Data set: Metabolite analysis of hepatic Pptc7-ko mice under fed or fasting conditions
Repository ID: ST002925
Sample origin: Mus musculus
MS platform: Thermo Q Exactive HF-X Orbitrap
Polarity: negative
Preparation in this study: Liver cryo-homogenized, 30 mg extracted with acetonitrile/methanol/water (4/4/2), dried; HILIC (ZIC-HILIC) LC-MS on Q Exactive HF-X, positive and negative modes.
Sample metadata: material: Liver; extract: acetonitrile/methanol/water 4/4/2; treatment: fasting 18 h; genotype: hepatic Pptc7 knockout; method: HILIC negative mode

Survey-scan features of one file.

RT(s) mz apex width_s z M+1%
503 294.0933 7.2e5 7 - -
503 370.0791 5.6e5 6 1 14
504 99.0077 1.7e6 16 - -
504 296.6166 9.5e5 6 2 35
505 140.9860 7.4e5 6 - -
506 313.9306 1.9e6 61 - -
506 98.9480 1.0e6 32 - -
508 141.0467 6.8e5 10 - -
508 116.0244 2.2e6 54 - -
508 91.0291 1.2e6 106 - -
510 120.0372 1.0e6 7 - -
511 218.1027 1.4e6 4 1 11
512 285.0853 1.6e6 5 1 15
512 140.9853 8.7e5 4 - -
512 594.2411 5.8e5 7 1 29
512 296.6166 2.0e6 7 - -
512 116.0495 7.9e5 5 - -
513 282.0840 1.9e6 6 1 11
515 215.0643 8.5e5 6 - -
515 130.0591 5.6e5 6 - -
515 253.0310 1.9e6 7 - -
515 288.0762 1.9e6 4 1 11
515 140.9069 1.7e6 4 - -
515 141.1232 1.3e6 4 - -
515 129.9897 1.3e6 3 - -
515 140.9855 1.0e6 16 - -
515 130.1814 1.0e6 3 1 8
515 272.0987 9.1e5 4 1 17
515 146.8490 7.9e5 4 - -
515 226.0746 7.4e5 7 - -
515 147.0791 6.5e5 4 - -
516 123.9010 1.4e6 24 - -
516 102.0186 6.6e5 39 - -
516 297.1182 6.1e5 7 - -
516 130.1127 5.5e5 3 - -
516 370.0792 5.5e5 5 - -
517 184.0094 7.7e5 59 - -
518 235.9732 3.6e6 40 - -
518 621.3343 8.1e5 4 1 32
518 141.0476 8.0e5 6 - -
520 99.0077 1.1e6 3 - -
521 141.0457 8.3e5 6 - -
522 127.0002 2.7e6 38 1 5
524 99.0077 1.1e6 5 - -
525 199.0370 4.4e6 6 1 6
526 167.9308 1.6e6 62 - -
526 119.9459 1.3e6 12 - -
526 148.9691 1.2e6 60 - -
527 143.9904 3.3e6 69 - -
527 317.9761 5.7e5 33 - -
527 131.0340 5.5e5 18 - -
527 305.0226 1.5e6 41 - -
528 120.0372 1.2e6 8 - -
528 141.0469 9.3e5 10 - -
529 68.0131 1.1e6 42 - -
529 111.0077 8.1e5 13 1 8
529 140.9070 1.5e6 5 - -
529 84.9501 1.1e6 5 - -
529 146.8490 8.1e5 6 - -
529 141.1265 6.3e5 2 - -
530 127.0007 1.4e6 4 - -
531 99.0077 1.1e6 2 - -
531 123.9010 1.1e6 18 - -
532 230.0463 1.2e6 6 1 8
532 139.9836 6.3e5 2 - -
532 87.0440 5.9e5 5 - -
533 119.9459 1.2e6 14 - -
533 134.0461 8.4e5 4 - -
534 199.0369 3.1e6 4 1 5
534 84.9500 1.1e6 2 - -
535 99.0076 1.1e6 4 - -
535 141.0474 7.4e5 5 - -
535 181.0709 6.3e5 13 - -
536 143.0201 1.5e6 98 - -
536 141.1234 1.3e6 3 - -
536 147.0793 7.1e5 3 - -
536 140.9855 9.5e5 12 - -
539 283.0282 2.5e6 55 - -
539 381.0088 1.4e6 37 1 11
539 359.0144 1.2e6 54 - -
539 365.0311 5.9e5 40 - -
539 141.0451 7.7e5 5 - -
541 224.9615 1.6e6 5 - -
541 234.9753 1.3e6 55 - -
541 219.9770 6.5e5 61 - -
541 299.0058 5.1e6 54 1 10
542 134.0461 8.6e5 3 - -
542 141.0471 8.6e5 10 - -
543 456.9949 5.5e5 29 - -
543 116.0342 2.1e6 4 1 5
544 99.0077 1.2e6 10 - -
545 120.0372 1.2e6 20 - -
545 140.9858 1.0e6 4 - -
545 85.0032 1.1e6 7 - -
545 220.9953 9.6e5 57 - -
545 158.9880 6.0e5 90 - -
545 219.0065 5.8e5 60 - -
546 374.9918 1.4e6 45 1 14
546 134.0462 8.6e5 16 1 10
548 218.0058 2.9e6 61 - -
548 174.9916 6.5e5 65 - -
548 146.0812 6.7e5 5 - -
550 116.0343 1.6e6 5 - -
550 140.9853 8.7e5 4 - -
553 85.0032 1.1e6 10 - -
554 84.9501 1.7e6 26 - -
554 99.0077 1.0e6 3 - -
554 198.0741 4.2e6 6 1 6
554 274.0607 2.2e6 6 1 12
554 140.9076 1.5e6 3 - -
554 75.0077 1.4e6 9 - -
554 258.0830 1.1e6 5 1 17
554 87.0077 1.1e6 8 - -
554 141.1232 1.0e6 9 - -
554 102.0186 6.7e5 5 - -
555 296.1348 3.0e6 5 1 13
555 212.0591 7.5e5 5 - -
556 180.0588 9.1e5 15 1 19
556 140.9845 6.9e5 3 - -
556 98.0236 6.5e5 7 - -
557 165.0331 5.7e5 5 - -
557 152.9949 2.4e6 4 - -
557 120.0372 1.5e6 6 - -
558 71.0127 5.1e6 16 - -
558 85.0284 1.5e6 15 1 5
558 131.0340 9.4e5 10 - -
558 308.0983 8.1e5 3 1 14
558 378.2412 6.0e5 3 1 25
559 222.1341 4.2e6 7 1 10
559 140.9858 8.5e5 8 - -
560 127.0008 1.4e6 3 - -
560 134.0462 7.2e5 15 - -
560 143.0339 2.7e6 16 1 8
560 90.0267 6.6e5 42 - -
561 101.0234 4.5e6 24 1 6
561 141.1235 1.1e6 2 - -
561 131.0340 9.1e5 10 - -
562 161.0446 4.3e6 17 - -
562 221.0661 3.1e6 5 1 11
564 146.0449 2.7e6 4 1 6
564 141.0477 6.4e5 9 - -
564 130.0863 1.4e6 4 - -
564 152.9949 1.4e6 4 - -
564 262.0694 1.4e6 5 1 11
564 360.1298 8.6e5 5 1 15
565 116.0244 1.8e6 4 - -
566 84.9501 1.5e6 3 - -
567 140.9073 1.5e6 2 - -
567 111.0077 9.7e5 37 - -
567 140.9845 6.6e5 2 - -
567 141.1266 6.5e5 3 - -
567 128.0706 6.2e5 2 - -
567 99.0077 1.3e6 4 1 8
568 239.0959 5.4e5 30 - -
568 269.0752 9.9e5 5 - -
568 145.0609 8.6e5 8 - -
568 272.0499 6.6e5 5 - -
568 141.0477 6.0e5 4 - -
570 128.0707 2.0e6 6 1 8
571 79.9562 9.9e5 3 - -
572 68.0131 1.0e6 40 - -
572 116.0244 1.8e6 31 - -
573 145.0133 1.3e6 22 1 8
573 203.0667 9.1e5 5 1 9
573 148.9692 7.8e5 21 - -
573 141.0455 6.6e5 8 - -
574 124.0064 3.0e6 5 - -
574 79.9563 2.1e6 2 - -
574 166.0171 9.0e5 7 - -
574 119.9460 8.6e5 9 - -
574 111.9461 7.7e5 4 - -
574 105.0183 5.6e5 15 - -
574 141.1229 8.6e5 5 - -
575 173.0923 1.4e6 5 - -
577 116.9275 9.0e5 11 - -
577 173.0559 3.1e6 5 - -
577 99.0077 1.4e6 9 - -
577 140.9861 7.1e5 5 - -
577 141.1265 5.7e5 12 - -
578 141.0476 5.7e5 5 - -
579 196.0721 3.9e6 6 1 9
579 292.8913 2.0e6 17 - -
579 370.8685 1.4e6 14 1 25
579 391.9081 1.2e6 20 - -
579 167.9309 1.1e6 23 - -
579 286.9117 9.7e5 22 - -
579 254.9607 7.6e5 46 - -
579 119.9460 6.8e5 9 - -
580 140.9076 1.7e6 9 - -
581 99.0077 1.3e6 5 - -
581 141.1229 1.1e6 7 - -
581 79.9563 1.0e6 4 - -
581 310.9019 2.1e6 17 - -
583 140.9845 6.8e5 5 - -
584 112.9851 1.2e6 24 - -
585 99.0077 1.6e6 2 - -
586 85.0033 7.2e5 24 - -
586 111.0077 1.3e6 9 - -
586 141.1231 1.0e6 4 - -
586 253.7528 7.8e5 3 3 25
